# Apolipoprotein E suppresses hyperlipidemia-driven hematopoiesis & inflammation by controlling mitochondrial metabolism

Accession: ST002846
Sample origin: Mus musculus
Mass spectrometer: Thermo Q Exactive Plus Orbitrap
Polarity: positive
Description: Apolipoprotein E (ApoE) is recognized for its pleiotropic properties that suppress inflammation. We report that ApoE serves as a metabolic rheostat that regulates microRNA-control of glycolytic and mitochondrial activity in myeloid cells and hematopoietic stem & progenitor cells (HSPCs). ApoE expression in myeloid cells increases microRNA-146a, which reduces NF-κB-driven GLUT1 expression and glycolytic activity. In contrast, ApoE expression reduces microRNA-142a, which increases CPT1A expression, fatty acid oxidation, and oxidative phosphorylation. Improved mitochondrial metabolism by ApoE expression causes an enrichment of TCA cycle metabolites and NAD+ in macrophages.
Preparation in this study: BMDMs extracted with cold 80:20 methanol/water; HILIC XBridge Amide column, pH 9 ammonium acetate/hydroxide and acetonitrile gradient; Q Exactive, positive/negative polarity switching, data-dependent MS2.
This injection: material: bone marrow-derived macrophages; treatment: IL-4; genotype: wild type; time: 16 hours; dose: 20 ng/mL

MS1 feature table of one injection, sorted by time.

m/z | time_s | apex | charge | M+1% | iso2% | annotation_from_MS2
81.0448 | 306 | 6.6e6 | - | - | - |
95.0603 | 306 | 1.9e6 | - | - | - |
105.0423 | 307 | 3.6e6 | 1 | 4 | - |
83.0604 | 309 | 1.5e7 | - | - | - |
170.0811 | 309 | 1.2e7 | 1 | 8 | - |
64.0160 | 311 | 3.5e6 | - | - | - |
208.1543 | 314 | 4.0e6 | - | - | - | C9H22NO4+
64.0160 | 318 | 3.5e6 | - | - | - |
79.9897 | 319 | 4.3e6 | - | - | - |
64.0160 | 321 | 3.6e6 | - | - | - |
83.0604 | 324 | 1.3e7 | - | - | - |
81.0448 | 335 | 6.4e6 | - | - | - |
83.0603 | 336 | 1.5e7 | - | - | - |
64.0160 | 336 | 4.0e6 | 1 | 2 | - |
105.0423 | 336 | 3.9e6 | - | - | - |
132.1019 | 336 | 2.9e6 | - | - | - |
202.1801 | 338 | 2.7e7 | 1 | 12 | - | 4-Hydroxy-1-(2-hydroxyethyl)-2,2,6,6-tetramethylpiperidine, C11H23NO2 [M+H]+
83.0604 | 342 | 1.4e7 | - | - | - |
79.9897 | 343 | 3.6e6 | - | - | - |
81.0447 | 374 | 3.2e6 | - | - | - |
132.1018 | 378 | 2.1e6 | - | - | - |
105.0422 | 388 | 3.1e6 | - | - | - |
79.9896 | 388 | 3.1e6 | - | - | - |
132.1017 | 388 | 2.4e6 | - | - | - |
181.0282 | 389 | 3.6e6 | 1 | 7 | - |
136.0480 | 389 | 1.8e6 | 1 | 5 | - |
114.0660 | 391 | 2.4e7 | 1 | 5 | - |
81.0447 | 391 | 3.6e6 | - | - | - |
227.1247 | 391 | 3.3e6 | 1 | 8 | - |
165.0507 | 403 | 2.5e6 | 1 | 11 | 13 |
170.0809 | 410 | 1.2e7 | 1 | 8 | - |
158.1537 | 410 | 9.2e6 | 1 | 9 | - |
246.1697 | 410 | 8.4e6 | 1 | 12 | - |
83.0603 | 418 | 1.0e7 | - | - | - |
74.0964 | 418 | 4.7e6 | 1 | 5 | - |
83.0603 | 422 | 8.9e6 | - | - | - |
232.1541 | 434 | 4.2e6 | 1 | 12 | - |
166.0860 | 438 | 2.7e7 | - | - | - |
144.9820 | 438 | 2.1e6 | - | - | - |
205.0969 | 440 | 6.0e6 | 1 | 11 | - | Tryptophan, C11H12N2O2 [M+H]+
104.1067 | 445 | 3.3e8 | 1 | 10 | - |
166.0860 | 446 | 3.5e7 | 1 | 10 | - |
148.1137 | 446 | 9.5e6 | 1 | 5 | - |
120.0806 | 446 | 4.4e6 | 1 | 11 | - |
104.1101 | 446 | 4.0e6 | - | - | - |
104.1105 | 446 | 3.7e6 | - | - | - |
104.1028 | 446 | 2.8e6 | - | - | - |
147.1173 | 446 | 2.5e6 | 1 | 7 | 19 |
86.0963 | 446 | 2.3e6 | - | - | - |
104.1068 | 448 | 5.7e8 | 1 | 6 | - |
105.1039 | 448 | 1.8e6 | - | - | - |
133.1053 | 450 | 3.5e6 | - | - | - |
713.0649 | 453 | 1.4e7 | 1 | 8 | 81 |
711.0679 | 453 | 1.2e7 | 1 | 9 | - |
717.0590 | 453 | 6.2e6 | - | - | - |
709.0709 | 453 | 6.0e6 | - | - | - |
719.0561 | 453 | 2.7e6 | - | - | - |
146.9802 | 462 | 2.2e6 | - | - | - |
86.0963 | 467 | 6.3e6 | - | - | - |
148.0603 | 467 | 2.3e6 | 1 | 7 | - | glutamic acid, C5H9NO4 [M+H]+
83.0603 | 470 | 1.0e7 | - | - | - |
144.9820 | 470 | 7.2e6 | 1 | 4 | 39 |
335.1055 | 470 | 5.1e6 | 1 | 19 | 4 |
81.0447 | 470 | 3.2e6 | - | - | - |
134.0267 | 470 | 2.6e6 | - | - | - |
147.0762 | 470 | 1.8e6 | - | - | - |
132.1018 | 472 | 2.4e8 | 1 | 7 | - |
218.1384 | 472 | 7.8e7 | 1 | 11 | 1 | C10H20NO4+
86.0963 | 472 | 1.6e7 | 1 | 5 | - |
166.0861 | 472 | 8.5e6 | - | - | - | C9H12NO2+
173.1283 | 472 | 2.5e6 | 1 | 9 | - |
209.1018 | 472 | 2.2e6 | 1 | 9 | 4 |
220.1176 | 474 | 2.6e7 | 1 | 9 | - |
242.0995 | 474 | 3.7e6 | - | - | - |
122.0811 | 474 | 2.5e6 | 1 | 5 | - |
137.0707 | 474 | 2.3e6 | 1 | 7 | - | C7H9N2O+
231.0837 | 474 | 2.3e6 | - | - | - |
90.0549 | 475 | 3.5e6 | - | - | - |
170.0810 | 475 | 3.1e6 | - | - | - |
353.1159 | 477 | 5.0e6 | 1 | 17 | 4 |
81.0447 | 479 | 3.5e6 | - | - | - |
76.0756 | 479 | 2.8e6 | - | - | - |
170.0809 | 480 | 3.7e6 | 1 | 8 | - |
158.1173 | 482 | 7.3e6 | 1 | 8 | - |
90.0549 | 482 | 3.5e6 | - | - | - |
146.1650 | 482 | 3.2e6 | 1 | 8 | - | spermidine, C7H19N3 [M+H]+
198.0870 | 482 | 2.8e6 | 1 | 7 | - |
181.0282 | 483 | 9.6e6 | - | - | - |
165.0508 | 483 | 4.9e6 | 1 | 3 | - |
241.0492 | 483 | 2.0e6 | 1 | 10 | - |
315.1658 | 485 | 7.7e6 | 1 | 11 | - |
133.0316 | 485 | 3.5e6 | 1 | 6 | 4 |
122.0710 | 485 | 2.4e6 | 1 | 6 | - |
150.0582 | 487 | 4.1e7 | 1 | 5 | 4 | Methionine, C5H11NO2S [M+H]+
265.1115 | 487 | 2.6e7 | 1 | 11 | 4 | C12H17N4OS+
64.0159 | 487 | 6.8e6 | - | - | - |
81.0447 | 487 | 4.0e6 | - | - | - |
262.1647 | 487 | 3.6e6 | 1 | 13 | - |
382.1900 | 490 | 5.5e6 | 1 | 18 | 4 |
118.0861 | 492 | 3.1e8 | 1 | 0 | - |
